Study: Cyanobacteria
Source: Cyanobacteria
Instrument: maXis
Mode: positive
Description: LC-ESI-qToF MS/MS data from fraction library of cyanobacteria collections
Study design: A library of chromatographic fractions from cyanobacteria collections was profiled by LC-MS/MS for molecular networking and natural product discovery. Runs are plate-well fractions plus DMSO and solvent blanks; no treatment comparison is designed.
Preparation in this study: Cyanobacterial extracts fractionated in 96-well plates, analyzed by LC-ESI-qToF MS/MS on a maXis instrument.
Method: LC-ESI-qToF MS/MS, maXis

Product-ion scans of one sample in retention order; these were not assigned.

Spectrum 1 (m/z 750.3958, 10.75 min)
BEGIN PEAKS
• ion 709.3783: 100
• ion 711.3774: 64
• ion 710.3811: 47
• ion 712.3781: 20
• ion 746.8459: 18
• ion 226.9488: 18
• ion 747.8437: 17
• ion 430.9119: 14
• ion 542.0396: 13
• ion 748.8479: 13
• ion 693.3389: 10
• ion 713.3817: 10
• ion 242.9371: 10
• ion 653.3176: 10
• ion 164.9229: 9
• ion 200.0947: 9
• ion 362.9284: 8
• ion 107.9655: 8
• ion 363.8062: 8
• ion 462.2074: 8
• ion 634.8793: 8
• ion 477.1766: 8
• ion 674.4990: 8
• ion 685.8127: 8
• ion 466.5385: 8
• ion 617.5410: 8
• ion 708.2777: 8
• ion 430.3592: 7
END PEAKS

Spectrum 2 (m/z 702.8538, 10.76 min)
BEGIN PEAKS
• ion 430.9110: 100
• ion 226.9511: 76
• ion 158.9635: 41
• ion 362.9261: 29
• ion 498.8978: 23
• ion 431.9211: 17
• ion 669.4665: 13
• ion 702.8575: 12
• ion 635.4274: 12
• ion 634.8661: 11
• ion 566.8907: 11
• ion 171.9469: 11
• ion 363.9319: 9
• ion 469.0809: 9
• ion 159.9716: 8
• ion 313.1346: 8
• ion 345.1592: 8
• ion 698.4750: 8
• ion 466.3180: 8
• ion 636.4479: 8
• ion 371.1732: 8
• ion 372.3418: 7
• ion 699.4883: 7
• ion 700.5982: 7
• ion 160.9674: 7
• ion 391.3281: 7
• ion 358.9517: 7
• ion 186.8867: 7
END PEAKS

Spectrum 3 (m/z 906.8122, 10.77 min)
BEGIN PEAKS
• ion 226.9496: 100
• ion 634.8768: 35
• ion 362.9262: 31
• ion 430.9083: 29
• ion 158.9655: 23
• ion 771.8560: 18
• ion 702.8659: 17
• ion 653.5337: 17
• ion 903.6964: 14
• ion 904.6877: 13
• ion 770.8452: 13
• ion 431.9157: 12
• ion 906.8156: 12
• ion 239.2810: 11
• ion 295.9359: 11
• ion 904.6357: 11
• ion 456.8481: 11
• ion 363.9322: 10
• ion 903.5512: 10
• ion 278.2462: 9
• ion 902.6932: 9
• ion 144.0799: 9
• ion 48.0231: 8
• ion 566.8787: 8
• ion 702.0085: 8
• ion 839.5020: 8
• ion 283.2611: 8
• ion 472.9809: 8
END PEAKS

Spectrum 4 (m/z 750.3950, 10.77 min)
BEGIN PEAKS
• ion 709.3754: 100
• ion 711.3735: 57
• ion 710.3793: 46
• ion 226.9492: 22
• ion 747.8479: 22
• ion 746.8447: 22
• ion 712.3776: 19
• ion 693.3432: 14
• ion 466.5271: 10
• ion 695.3474: 8
• ion 581.3997: 7
• ion 279.1964: 7
• ion 362.9356: 7
• ion 216.9150: 6
• ion 430.9213: 6
• ion 446.8878: 6
• ion 694.3519: 6
• ion 705.0646: 6
• ion 750.3907: 6
• ion 478.9548: 6
• ion 617.3653: 6
• ion 747.5845: 6
• ion 378.8943: 5
• ion 514.8625: 5
• ion 653.3517: 5
• ion 227.0034: 5
• ion 293.2104: 5
• ion 447.9007: 5
END PEAKS

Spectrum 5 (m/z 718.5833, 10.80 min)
BEGIN PEAKS
• ion 653.5312: 100
• ion 654.5383: 29
• ion 158.9664: 22
• ion 226.9532: 19
• ion 447.9036: 15
• ion 243.9384: 13
• ion 716.7960: 11
• ion 616.4848: 9
• ion 654.6127: 9
• ion 121.1008: 8
• ion 487.2990: 8
• ion 617.4885: 8
• ion 142.9365: 7
• ion 376.2827: 7
• ion 362.9349: 7
• ion 466.5401: 7
• ion 655.5403: 7
• ion 325.1987: 7
• ion 636.0803: 7
• ion 136.0668: 7
• ion 296.9931: 7
• ion 653.6863: 7
• ion 515.8867: 6
• ion 649.3434: 6
• ion 446.8869: 6
• ion 616.5238: 6
• ion 700.5794: 6
• ion 257.1407: 6
END PEAKS

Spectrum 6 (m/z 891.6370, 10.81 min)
BEGIN PEAKS
• ion 226.9517: 100
• ion 825.6978: 93
• ion 362.9232: 85
• ion 827.6348: 84
• ion 430.9101: 70
• ion 175.0649: 59
• ion 888.6647: 58
• ion 550.7219: 56
• ion 826.6331: 55
• ion 191.1393: 54
• ion 571.4785: 54
• ion 498.9071: 53
• ion 583.8682: 50
• ion 430.9641: 49
• ion 629.5334: 49
• ion 311.2909: 48
• ion 653.8806: 48
• ion 655.5201: 48
• ion 786.8152: 48
• ion 566.8944: 47
• ion 757.5510: 47
• ion 760.8315: 47
• ion 636.4778: 46
• ion 760.5845: 46
• ion 542.2645: 45
• ion 243.9388: 43
• ion 278.2815: 43
• ion 617.5430: 43
END PEAKS

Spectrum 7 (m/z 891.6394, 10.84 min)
BEGIN PEAKS
• ion 891.6523: 100
• ion 825.6974: 20
• ion 226.9504: 13
• ion 430.9101: 11
• ion 566.8920: 10
• ion 827.6984: 10
• ion 622.4332: 9
• ion 826.6465: 9
• ion 826.6810: 8
• ion 362.9274: 7
• ion 808.5483: 7
• ion 887.7147: 7
• ion 217.1334: 7
• ion 498.8976: 6
• ion 158.9624: 6
• ion 427.7476: 6
• ion 574.4860: 6
• ion 621.4059: 6
• ion 447.9122: 6
• ion 619.4826: 6
• ion 755.5583: 6
• ion 135.1237: 6
• ion 326.1506: 6
• ion 672.4566: 6
• ion 283.9735: 5
• ion 404.9139: 5
• ion 121.0658: 5
• ion 146.1157: 5
END PEAKS

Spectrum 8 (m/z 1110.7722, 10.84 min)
BEGIN PEAKS
• ion 362.9244: 100
• ion 430.9152: 81
• ion 226.9507: 51
• ion 838.8331: 22
• ion 770.8553: 15
• ion 1042.7966: 14
• ion 294.9403: 14
• ion 906.8248: 13
• ion 158.9584: 12
• ion 975.8276: 11
• ion 623.4315: 11
• ion 498.9026: 11
• ion 149.1286: 10
• ion 260.1140: 10
• ion 500.9857: 10
• ion 653.5700: 10
• ion 447.9122: 10
• ion 898.7896: 10
• ion 798.2039: 10
• ion 941.0060: 10
• ion 1043.2849: 10
• ion 465.2819: 10
• ion 723.8938: 10
• ion 817.4339: 10
• ion 360.0408: 9
• ion 499.9217: 9
• ion 634.8655: 9
• ion 672.4927: 9
END PEAKS

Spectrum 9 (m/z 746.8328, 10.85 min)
BEGIN PEAKS
• ion 709.3854: 100
• ion 710.3795: 42
• ion 226.9498: 18
• ion 711.3848: 16
• ion 430.9188: 16
• ion 677.4871: 13
• ion 270.9724: 11
• ion 607.5642: 10
• ion 610.8944: 9
• ion 676.4583: 9
• ion 693.3282: 9
• ion 509.0936: 8
• ion 653.3177: 8
• ion 711.6263: 8
• ion 262.1721: 8
• ion 709.0328: 8
• ion 53.9976: 8
• ion 498.9211: 8
• ion 612.2084: 8
• ion 425.7743: 8
• ion 462.2306: 8
• ion 704.6046: 8
• ion 306.1753: 8
• ion 447.9164: 8
• ion 520.5803: 8
• ion 362.9242: 7
• ion 480.5185: 7
• ion 448.1565: 7
END PEAKS

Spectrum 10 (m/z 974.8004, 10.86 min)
BEGIN PEAKS
• ion 226.9523: 100
• ion 362.9296: 41
• ion 702.8668: 36
• ion 838.8391: 35
• ion 430.9175: 34
• ion 158.9633: 24
• ion 227.9557: 23
• ion 770.8610: 21
• ion 498.9058: 17
• ion 839.8463: 16
• ion 566.8892: 16
• ion 294.9448: 15
• ion 771.8536: 13
• ion 634.8758: 12
• ion 228.9553: 11
• ion 906.8136: 11
• ion 903.7376: 10
• ion 429.8993: 8
• ion 301.2132: 8
• ion 840.8569: 8
• ion 557.2047: 8
• ion 736.8559: 7
• ion 599.1917: 7
• ion 971.6238: 7
• ion 670.4929: 7
• ion 430.7249: 7
• ion 441.3543: 7
• ion 847.8970: 7
END PEAKS

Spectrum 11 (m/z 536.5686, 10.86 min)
BEGIN PEAKS
• ion 536.5760: 100
• ion 284.2955: 15
• ion 285.3003: 10
• ion 226.9532: 9
• ion 534.5718: 9
• ion 492.5505: 7
• ion 336.9342: 6
• ion 420.0823: 6
• ion 129.9035: 6
• ion 172.1650: 6
• ion 469.1754: 6
• ion 218.9173: 6
• ion 325.3681: 6
• ion 158.9577: 6
• ion 299.2787: 6
• ion 273.1403: 6
• ion 175.0018: 5
• ion 434.8856: 5
• ion 509.5704: 5
• ion 256.2612: 5
• ion 465.2354: 5
• ion 260.0727: 5
• ion 264.2776: 5
• ion 533.4338: 5
• ion 226.2533: 5
• ion 311.3509: 5
• ion 349.3342: 5
• ion 533.5474: 5
END PEAKS

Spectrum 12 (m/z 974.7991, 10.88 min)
BEGIN PEAKS
• ion 226.9517: 100
• ion 362.9259: 52
• ion 566.8867: 26
• ion 430.9159: 21
• ion 702.8641: 20
• ion 838.8364: 18
• ion 294.9424: 15
• ion 770.8461: 15
• ion 498.9002: 15
• ion 363.9274: 10
• ion 466.5372: 10
• ion 703.8537: 9
• ion 173.0824: 9
• ion 771.8571: 9
• ion 930.3226: 8
• ion 547.0847: 8
• ion 302.2115: 7
• ion 470.9218: 7
• ion 132.9878: 7
• ion 242.9354: 7
• ion 572.4271: 7
• ion 846.4356: 7
• ion 873.8361: 7
• ion 469.5495: 7
• ion 637.4227: 7
• ion 227.9496: 6
• ion 239.9509: 6
• ion 420.8813: 6
END PEAKS

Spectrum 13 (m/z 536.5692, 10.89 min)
BEGIN PEAKS
• ion 536.5745: 100
• ion 284.2948: 12
• ion 226.9490: 10
• ion 282.3176: 9
• ion 533.3352: 8
• ion 534.3208: 7
• ion 336.9262: 7
• ion 351.2180: 7
• ion 431.9515: 6
• ion 261.2255: 6
• ion 492.5349: 6
• ion 329.9494: 6
• ion 431.9143: 6
• ion 256.2640: 5
• ion 284.3356: 5
• ion 354.3765: 5
• ion 492.8763: 5
• ion 240.2655: 5
• ion 268.9626: 5
• ion 493.3094: 5
• ion 532.8608: 5
• ion 534.4468: 5
• ion 216.9251: 5
• ion 333.7267: 5
• ion 135.0751: 5
• ion 254.2768: 5
• ion 382.6829: 5
• ion 451.9431: 5
END PEAKS

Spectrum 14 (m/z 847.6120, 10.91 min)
BEGIN PEAKS
• ion 226.9519: 100
• ion 430.9110: 92
• ion 158.9648: 74
• ion 362.9234: 52
• ion 845.7098: 48
• ion 228.1875: 42
• ion 760.5668: 42
• ion 133.0841: 38
• ion 338.1654: 38
• ion 844.8321: 38
• ion 815.5932: 37
• ion 291.1949: 36
• ion 646.4357: 36
• ion 803.2935: 36
• ion 413.2772: 36
• ion 152.9904: 35
• ion 256.0918: 35
• ion 660.7979: 34
• ion 844.0745: 34
• ion 325.1591: 33
• ion 828.8517: 33
• ion 646.8440: 32
• ion 659.4838: 32
• ion 843.8144: 32
• ion 198.9540: 31
• ion 312.9075: 31
• ion 705.4756: 31
• ion 783.0505: 31
END PEAKS

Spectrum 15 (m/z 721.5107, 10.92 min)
BEGIN PEAKS
• ion 685.4348: 100
• ion 653.5314: 95
• ion 718.8228: 22
• ion 226.9522: 20
• ion 654.5332: 17
• ion 719.8203: 15
• ion 655.5478: 15
• ion 686.4343: 14
• ion 430.9159: 13
• ion 447.8991: 12
• ion 203.0250: 9
• ion 705.8456: 9
• ion 448.8977: 8
• ion 454.0351: 8
• ion 158.9618: 8
• ion 327.7767: 8
• ion 374.9288: 8
• ion 420.8769: 7
• ion 719.5202: 7
• ion 446.9077: 7
• ion 330.2420: 7
• ion 635.8793: 7
• ion 122.0706: 7
• ion 153.1676: 7
• ion 315.2410: 7
• ion 592.4722: 6
• ion 214.0855: 6
• ion 276.2432: 6
END PEAKS

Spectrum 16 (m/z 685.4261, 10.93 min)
BEGIN PEAKS
• ion 226.9533: 100
END PEAKS

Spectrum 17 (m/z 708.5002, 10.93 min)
BEGIN PEAKS
• ion 495.2665: 100
• ion 663.4546: 89
• ion 496.2701: 47
• ion 439.2061: 39
• ion 664.4541: 35
• ion 551.3312: 33
• ion 607.3903: 26
• ion 552.3335: 26
• ion 440.2058: 23
• ion 608.3878: 20
• ion 158.9660: 19
• ion 226.9498: 18
• ion 242.9289: 14
• ion 497.2645: 14
• ion 543.0016: 11
• ion 295.2299: 11
• ion 665.4558: 10
• ion 147.1185: 10
• ion 229.9650: 10
• ion 397.2662: 9
• ion 609.4139: 9
• ion 474.0888: 9
• ion 706.5184: 9
• ion 566.9134: 8
• ion 187.0432: 8
• ion 327.0909: 8
• ion 404.9281: 8
• ion 466.5236: 8
END PEAKS

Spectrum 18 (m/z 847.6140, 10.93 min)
BEGIN PEAKS
• ion 226.9447: 100
• ion 294.9351: 69
• ion 845.7062: 67
• ion 312.2924: 64
• ion 371.1607: 59
• ion 780.1312: 52
• ion 362.9267: 47
• ion 581.0539: 47
• ion 187.1248: 46
• ion 815.1011: 46
• ion 311.2980: 45
• ion 783.5471: 45
• ion 300.8953: 44
• ion 372.1723: 43
• ion 466.5536: 43
• ion 713.0290: 43
• ion 505.8528: 42
• ion 711.1314: 42
• ion 814.5809: 42
• ion 747.3450: 41
• ion 749.5226: 41
• ion 780.5687: 40
• ion 844.6810: 40
• ion 364.9285: 39
• ion 498.9129: 39
• ion 522.6163: 39
• ion 779.5757: 39
• ion 822.2436: 39
END PEAKS

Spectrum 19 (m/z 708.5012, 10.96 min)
BEGIN PEAKS
• ion 495.2649: 100
• ion 708.5098: 63
• ion 663.4528: 55
• ion 551.3274: 49
• ion 496.2680: 43
• ion 664.4554: 32
• ion 439.2052: 24
• ion 552.3282: 19
• ion 665.4651: 11
• ion 497.2651: 10
• ion 608.3922: 9
• ion 383.1429: 9
• ion 607.3923: 9
• ion 553.3312: 8
• ion 440.2050: 6
• ion 327.0851: 5
• ion 706.4780: 5
• ion 226.9500: 4
• ion 665.5222: 4
• ion 371.1714: 4
• ion 242.9226: 4
• ion 494.4054: 4
• ion 683.0186: 3
• ion 554.3410: 3
• ion 308.1243: 3
• ion 362.9220: 3
• ion 498.2812: 3
• ion 382.1765: 3
END PEAKS

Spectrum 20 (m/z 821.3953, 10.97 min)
BEGIN PEAKS
• ion 685.4354: 100
• ion 686.4380: 45
• ion 226.9525: 27
• ion 687.4395: 20
• ion 753.5535: 19
• ion 362.9213: 11
• ion 158.0988: 10
• ion 754.5500: 10
• ion 650.4435: 9
• ion 227.9546: 9
• ion 816.8976: 8
• ion 687.0081: 8
• ion 485.7972: 8
• ion 756.4995: 7
• ion 342.8691: 7
• ion 380.9015: 7
• ion 754.6069: 7
• ion 161.1036: 6
• ion 418.1010: 6
• ion 447.2967: 6
• ion 818.5849: 6
• ion 157.0785: 6
• ion 158.9625: 6
• ion 777.4247: 6
• ion 414.3618: 6
• ion 515.8861: 6
• ion 689.9792: 6
• ion 817.6827: 6
END PEAKS

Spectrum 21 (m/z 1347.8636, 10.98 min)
BEGIN PEAKS
• ion 685.4358: 100
• ion 686.4387: 62
• ion 687.4434: 18
• ion 226.9495: 9
• ion 566.8807: 6
• ion 726.4678: 4
• ion 686.3281: 4
• ion 727.4630: 4
• ion 553.4799: 3
• ion 431.9060: 3
• ion 583.9011: 3
• ion 430.9109: 3
• ion 974.7925: 3
• ion 379.9239: 3
• ion 663.4498: 3
• ion 692.8542: 3
• ion 728.4853: 3
• ion 1317.0719: 3
• ion 90.9741: 3
• ion 158.9660: 3
• ion 498.8922: 3
• ion 654.5312: 3
• ion 686.5532: 3
• ion 689.9696: 3
• ion 1246.7482: 3
• ion 463.2106: 2
• ion 688.4420: 2
• ion 607.4166: 2
END PEAKS

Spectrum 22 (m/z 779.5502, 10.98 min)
BEGIN PEAKS
• ion 122.0974: 100
• ion 118.1213: 57
• ion 685.4309: 50
• ion 158.9700: 34
• ion 777.5605: 34
• ion 497.3052: 34
• ion 776.8930: 33
• ion 523.3233: 30
• ion 74.0754: 28
• ion 777.5215: 24
• ion 119.1227: 22
• ion 114.1306: 22
• ion 642.4149: 21
• ion 100.1159: 20
• ion 116.1442: 20
• ion 219.0906: 20
• ion 237.0375: 20
• ion 663.4629: 19
• ion 447.8896: 19
• ion 653.5287: 19
• ion 227.9592: 18
• ion 566.8984: 18
• ion 524.3220: 18
• ion 686.4354: 18
• ion 711.0792: 18
• ion 265.2549: 18
• ion 430.9157: 18
• ion 647.5091: 18
END PEAKS

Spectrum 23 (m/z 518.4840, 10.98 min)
BEGIN PEAKS
• ion 516.5115: 100
• ion 226.9511: 98
• ion 516.3692: 89
• ion 515.3599: 70
• ion 158.9599: 63
• ion 450.2777: 62
• ion 158.9775: 58
• ion 184.2042: 58
• ion 404.0251: 56
• ion 316.8237: 54
• ion 216.9156: 53
• ion 391.3148: 53
• ion 453.1580: 53
• ion 435.8147: 52
• ion 243.9414: 51
• ion 107.9638: 49
• ion 498.5030: 48
• ion 317.8979: 47
• ion 453.8742: 47
• ion 475.5538: 46
• ion 314.9774: 44
• ion 315.1894: 43
END PEAKS

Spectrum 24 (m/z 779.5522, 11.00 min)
BEGIN PEAKS
• ion 122.0957: 100
• ion 118.1216: 74
• ion 497.3092: 63
• ion 523.3260: 52
• ion 524.3171: 45
• ion 685.4344: 45
• ion 226.9490: 37
• ion 118.0877: 20
• ion 775.8913: 17
• ion 313.2773: 15
• ion 413.9450: 15
• ion 430.9085: 13
• ion 158.9674: 13
• ion 145.0450: 12
• ion 496.5426: 12
• ion 439.1319: 11
• ion 498.2985: 11
• ion 501.3388: 11
• ion 116.1053: 11
• ion 118.0067: 10
• ion 242.9316: 10
• ion 294.9315: 10
• ion 645.3939: 10
• ion 340.3022: 10
• ion 497.1087: 10
• ion 228.9547: 10
• ion 304.9574: 10
• ion 777.4260: 10
END PEAKS

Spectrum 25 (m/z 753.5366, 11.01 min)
BEGIN PEAKS
• ion 753.5472: 100
• ion 685.4366: 73
• ion 686.4374: 30
• ion 712.3885: 22
• ion 711.3765: 22
• ion 497.3139: 16
• ion 709.3798: 12
• ion 226.9513: 11
• ion 710.3830: 10
• ion 498.3125: 8
• ion 749.4969: 8
• ion 687.4407: 7
• ion 469.2794: 6
• ion 313.2843: 5
• ion 685.5230: 5
• ion 185.0505: 5
• ion 200.9548: 5
• ion 599.6725: 4
• ion 65.0092: 4
• ion 314.2749: 4
• ion 663.6093: 4
• ion 712.4911: 4
• ion 320.8598: 4
• ion 263.1232: 4
• ion 291.2289: 4
• ion 420.8892: 4
• ion 498.3740: 4
• ion 499.9123: 4
END PEAKS

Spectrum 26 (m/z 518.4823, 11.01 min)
BEGIN PEAKS
• ion 515.3478: 100
• ion 226.9523: 75
• ion 490.2465: 44
• ion 485.7825: 41
• ion 516.3582: 38
• ion 430.9138: 37
• ion 499.5075: 36
• ion 216.9280: 35
• ion 516.7502: 35
• ion 158.9598: 33
• ion 477.8999: 32
• ion 495.4684: 32
• ion 270.3073: 30
• ion 516.5127: 29
• ion 184.8854: 29
• ion 294.9389: 29
• ion 516.5555: 29
• ion 162.9361: 28
• ion 256.2575: 28
• ion 381.9162: 27
• ion 451.0802: 27
• ion 469.3725: 27
• ion 446.9941: 26
END PEAKS

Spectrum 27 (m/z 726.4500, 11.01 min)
BEGIN PEAKS
• ion 685.4360: 100
• ion 686.4386: 42
• ion 687.4397: 10
• ion 688.4440: 2
• ion 703.4403: 1
END PEAKS

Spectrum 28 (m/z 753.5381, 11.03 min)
BEGIN PEAKS
• ion 753.5443: 100
• ion 685.4325: 61
• ion 711.3760: 32
• ion 710.3781: 32
• ion 709.3783: 27
• ion 686.4379: 21
• ion 226.9471: 19
• ion 687.4377: 18
• ion 362.9204: 13
• ion 750.6887: 12
• ion 497.3019: 12
• ion 313.2590: 11
• ion 469.2680: 9
• ion 751.5040: 9
• ion 693.3490: 8
• ion 252.2136: 8
• ion 259.1631: 7
• ion 88.1076: 7
• ion 101.0173: 7
• ion 709.8813: 7
• ion 527.3456: 7
• ion 750.7542: 7
• ion 265.9635: 7
• ion 335.8802: 7
• ion 602.4646: 6
• ion 548.8840: 6
• ion 713.3831: 6
• ion 749.4965: 6
END PEAKS

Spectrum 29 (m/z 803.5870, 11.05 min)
BEGIN PEAKS
• ion 803.5967: 100
• ion 146.1171: 66
• ion 226.9507: 19
• ion 498.9015: 9
• ion 566.8878: 9
• ion 158.9639: 8
• ion 352.9081: 8
• ion 634.8762: 6
• ion 362.9252: 6
• ion 446.8999: 6
• ion 522.6368: 6
• ion 385.2940: 6
• ion 432.9595: 6
• ion 596.8813: 6
• ion 523.3376: 6
• ion 329.2399: 6
• ion 430.9140: 6
• ion 463.1830: 6
• ion 598.8715: 6
• ion 730.7599: 6
• ion 698.4766: 5
• ion 720.5854: 5
• ion 107.0699: 5
• ion 329.1822: 5
• ion 464.9750: 5
• ion 769.5304: 5
• ion 795.8855: 5
• ion 104.1049: 5
END PEAKS

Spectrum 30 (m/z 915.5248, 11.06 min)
BEGIN PEAKS
• ion 779.5597: 100
• ion 780.5611: 32
• ion 781.5650: 17
• ion 523.3301: 13
• ion 362.9195: 11
• ion 913.5938: 10
• ion 226.9514: 10
• ion 257.1036: 8
• ion 252.1320: 7
• ion 251.1566: 7
• ion 391.9315: 7
• ion 291.1565: 6
• ion 301.9612: 6
• ion 439.1511: 6
• ion 895.7573: 6
• ion 343.2184: 6
• ion 497.3016: 6
• ion 912.6305: 6
• ion 250.1201: 6
• ion 254.2821: 6
• ion 290.9019: 6
• ion 498.1812: 6
• ion 847.4514: 6
• ion 870.7645: 6
• ion 911.5872: 6
• ion 158.9649: 5
• ion 265.2473: 5
• ion 430.9247: 5
END PEAKS
